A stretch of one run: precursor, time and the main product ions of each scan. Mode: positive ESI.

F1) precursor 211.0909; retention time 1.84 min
168.0658; 1.00
196.0614; 0.57
183.0920; 0.37
169.0703; 0.21
197.0739; 0.19
182.0810; 0.11
179.0622; 0.11
184.0928; 0.07
181.0792; 0.06
110.0637; 0.04
201.0203; 0.04

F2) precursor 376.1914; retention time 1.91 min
312.1881; 1.00
229.1524; 0.74
239.1420; 0.62
181.0938; 0.42
294.1830; 0.36
125.0731; 0.35
153.0985; 0.26
233.1253; 0.21
199.1090; 0.18
266.1584; 0.16
183.0791; 0.15
240.1456; 0.14
205.0985; 0.13
211.1460; 0.13
216.0864; 0.13
86.0961; 0.13
220.1436; 0.13
267.1585; 0.13
194.0948; 0.12
171.0844; 0.12
211.0749; 0.12
302.0477; 0.12
142.1209; 0.12
209.0886; 0.12
313.2145; 0.12
168.0631; 0.11
265.1214; 0.11
136.0753; 0.11
151.0878; 0.11
228.1402; 0.11
269.1635; 0.10
137.0903; 0.10
244.1260; 0.10
288.1427; 0.09
359.1659; 0.09
362.9204; 0.09

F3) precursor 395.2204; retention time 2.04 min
266.1269; 1.00
110.0704; 0.88
155.0908; 0.55
217.1167; 0.51
249.0957; 0.45
221.1006; 0.28
339.1964; 0.20
363.1764; 0.20
267.1210; 0.15
314.1717; 0.14
328.1352; 0.13
345.1606; 0.12
70.0625; 0.11
226.1229; 0.09
334.1832; 0.09
238.1293; 0.08
248.1133; 0.07
138.0698; 0.07
168.0963; 0.07
322.1814; 0.07
302.1607; 0.07
199.1126; 0.07
183.1435; 0.06
211.1442; 0.06
169.0894; 0.06
245.1199; 0.06
181.0980; 0.05
294.1307; 0.05
111.0667; 0.05
237.0836; 0.05
208.1090; 0.05
364.1717; 0.05
235.1168; 0.05
325.1496; 0.05
141.1046; 0.04
229.1619; 0.04

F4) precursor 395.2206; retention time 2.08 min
110.0699; 1.00
266.1259; 0.99
155.0940; 0.67
249.0964; 0.33
217.1146; 0.32
363.1747; 0.19
136.0773; 0.15
276.1653; 0.14
227.1114; 0.14
208.1080; 0.13
244.1577; 0.12
226.1292; 0.12
345.1657; 0.11
322.1814; 0.11
221.0988; 0.10
235.1120; 0.10
248.1149; 0.09
272.1579; 0.09
328.1353; 0.09
205.0945; 0.08
277.1488; 0.08
285.1214; 0.08
339.2174; 0.08
83.0540; 0.07
314.1642; 0.07
95.0531; 0.07
307.0981; 0.07
70.0620; 0.06
197.1175; 0.06
199.1002; 0.06
225.1082; 0.06
123.0509; 0.06
156.0911; 0.06
209.0888; 0.06
211.1677; 0.06
267.1330; 0.06

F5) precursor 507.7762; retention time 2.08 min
217.1208; 1.00
363.1751; 0.41
266.1249; 0.37
314.1709; 0.37
474.2073; 0.35
328.1820; 0.29
237.1149; 0.21
346.1512; 0.21
345.1710; 0.19
475.1973; 0.17
70.0656; 0.17
110.0715; 0.16
448.2597; 0.14
213.1241; 0.13
473.2286; 0.12
296.1602; 0.12
491.2325; 0.12
181.0996; 0.12
226.1170; 0.11
208.1138; 0.11
155.0917; 0.11
318.1542; 0.10
272.1418; 0.10
476.2488; 0.10
246.1173; 0.09
315.1763; 0.09
218.1212; 0.09
235.1132; 0.09
286.1340; 0.08
244.1268; 0.08
300.1371; 0.08
446.2075; 0.08
211.1492; 0.08
267.1237; 0.08
337.1966; 0.07
249.0958; 0.07

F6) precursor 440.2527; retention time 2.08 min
212.1028; 1.00
229.1544; 0.65
213.0888; 0.56
196.0629; 0.46
183.1507; 0.46
167.0789; 0.45
327.1637; 0.42
230.1130; 0.33
184.1107; 0.26
328.1564; 0.22
267.1388; 0.20
195.0749; 0.19
310.1342; 0.18
203.1026; 0.17
309.1430; 0.17
391.2226; 0.17
325.1814; 0.15
86.0962; 0.14
211.1497; 0.14
326.1950; 0.13
308.1602; 0.13
281.0782; 0.11
301.6714; 0.11
144.0653; 0.10
156.0800; 0.10
159.0886; 0.10
169.1309; 0.10
208.1037; 0.10
238.0858; 0.09
324.2308; 0.09
126.0509; 0.09
165.0934; 0.09
286.1601; 0.09
294.1464; 0.09
102.0504; 0.09
178.0913; 0.09

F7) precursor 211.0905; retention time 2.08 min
197.0709; 1.00
211.0872; 0.89
168.0686; 0.65
196.0643; 0.42
183.0936; 0.25
169.0718; 0.21
198.0770; 0.09
184.0960; 0.07
181.0820; 0.05
193.0791; 0.04

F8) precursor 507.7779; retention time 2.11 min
217.1194; 1.00
314.1713; 0.70
266.1245; 0.39
345.1692; 0.35
474.2114; 0.31
363.1782; 0.25
346.1558; 0.25
110.0698; 0.19
473.2234; 0.18
191.0831; 0.17
491.2348; 0.17
235.1209; 0.15
237.1171; 0.14
155.0908; 0.14
328.1751; 0.12
475.2115; 0.12
446.2133; 0.10
328.6875; 0.10
249.0965; 0.10
218.1214; 0.09
448.2655; 0.09
208.1106; 0.09
209.0960; 0.08
246.1232; 0.08
296.1585; 0.08
327.1543; 0.08
302.1668; 0.07
476.2531; 0.07
300.1501; 0.07
213.1250; 0.06
342.1864; 0.06
445.2347; 0.06
180.1127; 0.06
315.1730; 0.06
181.0924; 0.06
199.1093; 0.06

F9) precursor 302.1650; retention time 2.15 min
136.0749; 1.00
169.1353; 0.94
244.1281; 0.67
233.1302; 0.66
70.0614; 0.54
84.0439; 0.45
197.1340; 0.42
130.0521; 0.34
261.1293; 0.30
147.0752; 0.24
227.1060; 0.22
234.1347; 0.20
72.0791; 0.18
198.1300; 0.18
91.0507; 0.15
98.0598; 0.13
236.1389; 0.12
137.0762; 0.12
126.0541; 0.11
167.0869; 0.11
170.1437; 0.10
207.0752; 0.10
164.0795; 0.10
188.0952; 0.10
195.1112; 0.10
240.0569; 0.10
151.1114; 0.10
179.1321; 0.10
148.0788; 0.09
235.1444; 0.09
262.1410; 0.09
119.0537; 0.09
208.1221; 0.09
229.0945; 0.09
149.0760; 0.08
185.0566; 0.08

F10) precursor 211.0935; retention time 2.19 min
197.0697; 1.00
168.0686; 0.74
196.0642; 0.30
183.0903; 0.20
179.0598; 0.19
198.0737; 0.12
154.0719; 0.12
169.0699; 0.12
181.0724; 0.06
184.0892; 0.05
96.0537; 0.04
155.1577; 0.04
114.0445; 0.04
140.0466; 0.04

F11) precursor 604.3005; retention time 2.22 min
227.1029; 1.00
261.1267; 0.53
326.1687; 0.49
197.1270; 0.48
489.2298; 0.48
233.1299; 0.38
244.1291; 0.34
360.1930; 0.28
169.1311; 0.28
327.1718; 0.25
245.1162; 0.23
262.1245; 0.21
229.1572; 0.21
136.0794; 0.16
198.1273; 0.15
441.2258; 0.15
344.1870; 0.15
461.2386; 0.14
361.1896; 0.14
462.2452; 0.13
230.1150; 0.12
70.0603; 0.10
84.0797; 0.10
116.0678; 0.10
336.1958; 0.09
228.1080; 0.09
201.1292; 0.09
231.1156; 0.09
407.1880; 0.08
267.1043; 0.08
473.1689; 0.08
102.0547; 0.08
293.1310; 0.08
322.1343; 0.08
427.2676; 0.08
140.1524; 0.07

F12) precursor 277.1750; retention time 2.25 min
183.1483; 1.00
169.1332; 0.75
211.1437; 0.73
70.0629; 0.59
86.0953; 0.54
130.0484; 0.37
84.0434; 0.32
227.1029; 0.26
244.1306; 0.19
147.0760; 0.18
165.1399; 0.15
197.1264; 0.13
212.1467; 0.13
264.2135; 0.12
98.0619; 0.11
137.0733; 0.11
181.1319; 0.10
115.0898; 0.09
152.0691; 0.06
167.1558; 0.06
170.1353; 0.05
226.1235; 0.05
72.0813; 0.05
131.0843; 0.05
87.9634; 0.04
92.0755; 0.04
142.1170; 0.04
246.1393; 0.04
148.0713; 0.04
153.1418; 0.04
207.0847; 0.04
85.0444; 0.04
111.0693; 0.04
155.1491; 0.04
211.0106; 0.04

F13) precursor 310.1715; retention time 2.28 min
244.1625; 1.00
217.1340; 0.66
147.1121; 0.55
300.1692; 0.41
84.0787; 0.41
226.1561; 0.37
70.0636; 0.37
120.0798; 0.30
181.0927; 0.22
104.0532; 0.21
227.1359; 0.19
91.0508; 0.14
188.0429; 0.14
129.1057; 0.13
148.1100; 0.13
192.0498; 0.13
116.0829; 0.12
301.1716; 0.12
71.0669; 0.12
170.0441; 0.11
207.1121; 0.11
98.0595; 0.10
229.0947; 0.10
262.1516; 0.10
275.0943; 0.10
289.1396; 0.10
282.1696; 0.10
144.0349; 0.09
195.0915; 0.09
208.0672; 0.09
209.1310; 0.09
241.1348; 0.09
146.0538; 0.09
180.0875; 0.09
159.0887; 0.08
281.1533; 0.08

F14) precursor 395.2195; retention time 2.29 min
110.0712; 1.00
266.1246; 0.73
217.1192; 0.55
155.0938; 0.36
249.0975; 0.32
229.1504; 0.23
211.1430; 0.23
363.1846; 0.17
267.1283; 0.14
86.0979; 0.12
250.1050; 0.12
248.1085; 0.11
70.0633; 0.11
345.1735; 0.11
235.1106; 0.10
314.1761; 0.10
199.1094; 0.09
209.0933; 0.09
352.1346; 0.09
183.1505; 0.09
328.1466; 0.09
296.1656; 0.07
364.1796; 0.07
104.0563; 0.07
168.0882; 0.06
322.1800; 0.06
111.0725; 0.06
207.1182; 0.06
177.0771; 0.06
216.1149; 0.06
224.0195; 0.06
126.0601; 0.05
127.0856; 0.05
175.0931; 0.05
243.0986; 0.05
276.1245; 0.05

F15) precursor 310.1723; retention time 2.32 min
244.1661; 1.00
147.1122; 0.68
217.1331; 0.46
120.0809; 0.38
130.0861; 0.24
70.0636; 0.24
104.0536; 0.19
226.1570; 0.17
300.1714; 0.12
84.0814; 0.11
129.1020; 0.10
209.1289; 0.09
245.1398; 0.09
218.1373; 0.08
153.1020; 0.07
125.0707; 0.06
181.0982; 0.05
227.1436; 0.04

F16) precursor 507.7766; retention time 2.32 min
244.1684; 1.00
217.1206; 0.87
229.1525; 0.69
266.1190; 0.43
314.1737; 0.42
474.2050; 0.34
155.0903; 0.32
201.1051; 0.32
446.2065; 0.31
363.1848; 0.31
300.1377; 0.30
473.2351; 0.27
315.1686; 0.27
351.2068; 0.27
209.0940; 0.26
249.1008; 0.26
345.1591; 0.25
237.1133; 0.24
491.2234; 0.24
391.2250; 0.20
376.1677; 0.19
208.1129; 0.19
267.1238; 0.19
182.0946; 0.17
286.1328; 0.17
120.0762; 0.17
369.7039; 0.17
183.1554; 0.16
218.1217; 0.15
346.1510; 0.15
70.0616; 0.15
302.1610; 0.15
231.0919; 0.14
198.1248; 0.14
374.2367; 0.14
250.1050; 0.13

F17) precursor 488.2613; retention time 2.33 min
341.1809; 1.00
244.1283; 0.95
217.1324; 0.77
245.1236; 0.59
120.0797; 0.42
147.0754; 0.19
342.1868; 0.18
70.0640; 0.18
261.1261; 0.11
279.1337; 0.11
189.1371; 0.08
233.1308; 0.08
234.1292; 0.08
218.1372; 0.07
84.0738; 0.06
434.6509; 0.06
198.1195; 0.06
229.1202; 0.06
167.1189; 0.06
364.2093; 0.06
378.2335; 0.06
211.1473; 0.05
121.0793; 0.05
118.0822; 0.05
185.0828; 0.05
337.1430; 0.05
130.0532; 0.05
179.0959; 0.05
227.1692; 0.05
324.1446; 0.05
116.0723; 0.05
384.1822; 0.05
134.0994; 0.05
260.1171; 0.05
393.1796; 0.05
187.1001; 0.05

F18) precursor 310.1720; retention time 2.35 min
244.1674; 1.00
217.1362; 0.65
147.1116; 0.52
120.0807; 0.40
70.0632; 0.37
84.0779; 0.33
104.0522; 0.30
245.1620; 0.20
130.0884; 0.16
226.1590; 0.15
201.1037; 0.14
129.1032; 0.13
71.0668; 0.08
209.1356; 0.07
240.1337; 0.05
150.0321; 0.05
159.0886; 0.05
82.0637; 0.05
254.0211; 0.05
300.1649; 0.05
124.0712; 0.05
175.1098; 0.05
227.1588; 0.04
85.0616; 0.04
241.1148; 0.04
242.1651; 0.04

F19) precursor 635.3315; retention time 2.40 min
314.1694; 1.00
217.1190; 0.43
341.1837; 0.35
315.1762; 0.29
244.1315; 0.20
181.0952; 0.15
391.2378; 0.13
218.1208; 0.11
296.1617; 0.11
203.1226; 0.10
212.1435; 0.09
86.0945; 0.09
211.1438; 0.09
245.1194; 0.08
342.1755; 0.08
267.1149; 0.07
229.1584; 0.07
324.1505; 0.07
147.0799; 0.06
427.2530; 0.06
250.0039; 0.06
259.0797; 0.06
277.0790; 0.05
419.2255; 0.05
209.0906; 0.05
270.1581; 0.05
301.1465; 0.05
294.1668; 0.05
71.0668; 0.05
323.1643; 0.05
129.0981; 0.05
151.1192; 0.05
227.1021; 0.05
230.1182; 0.05
231.1152; 0.05
276.1782; 0.05

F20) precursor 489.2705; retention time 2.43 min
211.1452; 1.00
233.1274; 0.97
261.1235; 0.83
183.1508; 0.66
279.1327; 0.55
136.0735; 0.37
376.1859; 0.29
70.0629; 0.22
234.1342; 0.17
263.1376; 0.14
86.0932; 0.14
116.0717; 0.12
280.1423; 0.10
229.1430; 0.09
374.2083; 0.09
155.0764; 0.09
212.1453; 0.09
262.1233; 0.08
199.1183; 0.08
256.1387; 0.07
282.0945; 0.07
295.1094; 0.07
302.1516; 0.07
198.1212; 0.07
375.2113; 0.07
167.0815; 0.06
195.0772; 0.06
329.0926; 0.06
121.0634; 0.06
226.0753; 0.05
264.7587; 0.05
285.8647; 0.05
137.0681; 0.05
217.1321; 0.05
306.3281; 0.05
245.1265; 0.05

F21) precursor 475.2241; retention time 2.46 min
229.1531; 1.00
171.0765; 0.23
219.0817; 0.12
230.1690; 0.07
70.0603; 0.07
315.1370; 0.06
229.0698; 0.06
247.0783; 0.06
153.0637; 0.05

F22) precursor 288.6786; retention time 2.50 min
223.1563; 1.00
110.0698; 0.63
178.1367; 0.62
95.0593; 0.20
111.0716; 0.14
179.1343; 0.14
116.0713; 0.13
252.1100; 0.13
234.1290; 0.13
193.1288; 0.12
224.1661; 0.12
206.1270; 0.12
70.0602; 0.11
107.0620; 0.11
181.1067; 0.10
178.0520; 0.09
125.0672; 0.09
253.0948; 0.09
86.0962; 0.08
93.0442; 0.08
94.0367; 0.08
128.1078; 0.08
209.0427; 0.08
149.0967; 0.08
154.0690; 0.08
168.0633; 0.08
169.1309; 0.08
201.0929; 0.08
251.1548; 0.07
166.0642; 0.07
127.9997; 0.07
202.0793; 0.07
160.0790; 0.07
219.0482; 0.07
183.1454; 0.06
194.1221; 0.06

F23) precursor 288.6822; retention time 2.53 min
110.0710; 1.00
178.1334; 0.62
223.1559; 0.51
251.1485; 0.25
116.0710; 0.19
70.0618; 0.15
224.1563; 0.10
206.1251; 0.09
111.0739; 0.08
162.0690; 0.04
271.1438; 0.04

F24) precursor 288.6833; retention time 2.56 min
110.0710; 1.00
223.1543; 0.50
178.1341; 0.47
251.1515; 0.18
116.0717; 0.13
95.0601; 0.11
224.1577; 0.09
206.1263; 0.09
181.1091; 0.07
179.1336; 0.05
86.0962; 0.05
70.0630; 0.04
111.0703; 0.04

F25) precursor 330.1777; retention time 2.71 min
169.0976; 1.00
298.1560; 0.76
141.1033; 0.62
217.1327; 0.51
70.0605; 0.50
72.0806; 0.40
120.0813; 0.36
270.1648; 0.35
183.1099; 0.27
218.1356; 0.24
84.0445; 0.21
225.1178; 0.18
102.0535; 0.17
245.1291; 0.15
327.1873; 0.14
199.1097; 0.13
152.0954; 0.13
227.1036; 0.12
118.0866; 0.11
299.1605; 0.11
255.0788; 0.10
123.0863; 0.10
137.0850; 0.10
229.1201; 0.10
306.1049; 0.09
170.0924; 0.09
252.1655; 0.09
142.0964; 0.09
322.8780; 0.09
173.0410; 0.09
71.0668; 0.08
124.0890; 0.08
136.0030; 0.08
198.0853; 0.08
307.1695; 0.08
316.1681; 0.08

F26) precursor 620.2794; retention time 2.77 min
217.1324; 1.00
245.1252; 0.44
261.0931; 0.30
360.1939; 0.19
233.0950; 0.19
230.1121; 0.14
211.1427; 0.13
218.1340; 0.12
263.1411; 0.12
340.1376; 0.12
185.0980; 0.11
104.0497; 0.10
238.1252; 0.10
248.1179; 0.10
116.0641; 0.10
198.0852; 0.10
394.6848; 0.10
268.0877; 0.09
326.6917; 0.09
356.1045; 0.08
86.0924; 0.08
120.0783; 0.08
251.1506; 0.08
306.1160; 0.08
339.2057; 0.08
358.1300; 0.08
372.2018; 0.08
379.2007; 0.08
505.2514; 0.08
139.0903; 0.07
176.0726; 0.07
246.1289; 0.07
266.1189; 0.07
393.2172; 0.07
298.2052; 0.07
616.3298; 0.07

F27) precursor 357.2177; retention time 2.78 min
154.1573; 1.00
243.1693; 0.41
211.1816; 0.29
216.1241; 0.22
197.1604; 0.21
320.1806; 0.16
181.0959; 0.15
281.1638; 0.13
141.0971; 0.13
240.1458; 0.12
146.0613; 0.12
300.0793; 0.12
118.0821; 0.11
198.1660; 0.11
202.1337; 0.11
229.1524; 0.11
116.0751; 0.11
210.0207; 0.11
86.0962; 0.10
245.0401; 0.10
99.0465; 0.10
249.0777; 0.10
325.2072; 0.10
239.1886; 0.10
244.1880; 0.09
217.1279; 0.09
227.0538; 0.09
125.0957; 0.09
183.1799; 0.09
195.1270; 0.09
327.2108; 0.09
334.0950; 0.09
342.0880; 0.09
144.0806; 0.08
84.0854; 0.08
138.1073; 0.08

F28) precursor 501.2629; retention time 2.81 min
230.1131; 1.00
337.2260; 0.41
213.0870; 0.39
155.0840; 0.31
183.1455; 0.28
252.1337; 0.25
233.1254; 0.24
365.2179; 0.20
229.1536; 0.18
269.1636; 0.16
245.1298; 0.15
450.2831; 0.15
136.0729; 0.13
217.1323; 0.13
240.1800; 0.13
301.1984; 0.13
261.1201; 0.12
124.0712; 0.12
253.0821; 0.12
70.0602; 0.12
338.2318; 0.11
258.1622; 0.11
184.1472; 0.10
290.1479; 0.10
202.1025; 0.10
226.1229; 0.10
366.2431; 0.09
439.2737; 0.09
403.2271; 0.09
332.1448; 0.09
72.0806; 0.08
344.2249; 0.08
399.2155; 0.08
463.2308; 0.08
247.1298; 0.08
116.0750; 0.08

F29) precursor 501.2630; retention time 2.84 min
230.1138; 1.00
213.0873; 0.38
155.0806; 0.38
183.1484; 0.33
136.0749; 0.25
337.2235; 0.25
245.1291; 0.22
261.1222; 0.18
252.1365; 0.18
217.1344; 0.18
70.0629; 0.17
231.1137; 0.16
302.1478; 0.15
233.1273; 0.13
365.2183; 0.13
240.1696; 0.12
120.0794; 0.12
408.1835; 0.10
127.0918; 0.09
172.1045; 0.09
399.2102; 0.08
318.1451; 0.07
262.1171; 0.07
390.1843; 0.06
329.1818; 0.06
204.1352; 0.06
301.1872; 0.06
211.1392; 0.06
234.1301; 0.05
205.1374; 0.05
156.0932; 0.04
363.1594; 0.04
387.2147; 0.04
268.1686; 0.04
133.0578; 0.04
338.2251; 0.04

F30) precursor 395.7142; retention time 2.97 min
136.0756; 1.00
217.1336; 0.85
233.1299; 0.77
245.1319; 0.66
261.1216; 0.62
70.0617; 0.56
120.0822; 0.43
229.1548; 0.41
203.0845; 0.37
290.1505; 0.33
246.1391; 0.29
155.0844; 0.28
127.0855; 0.26
302.1438; 0.24
137.0736; 0.22
230.0894; 0.20
335.1795; 0.19
312.1342; 0.17
218.1411; 0.15
234.1347; 0.14
130.0705; 0.13
121.0800; 0.13
160.0388; 0.13
119.0546; 0.12
286.1685; 0.12
232.0757; 0.11
132.0676; 0.11
174.0824; 0.11
235.1348; 0.11
391.1725; 0.11
211.1586; 0.10
71.0669; 0.10
183.0765; 0.10
183.1455; 0.10
201.1457; 0.10
226.1136; 0.10

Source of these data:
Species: Pseudomonas aeruginosa
Mass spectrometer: microTOF LC
Strain: PA14
Genotype: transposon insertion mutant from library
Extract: ethyl acetate/methanol
Data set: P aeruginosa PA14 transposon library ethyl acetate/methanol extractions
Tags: proteomics
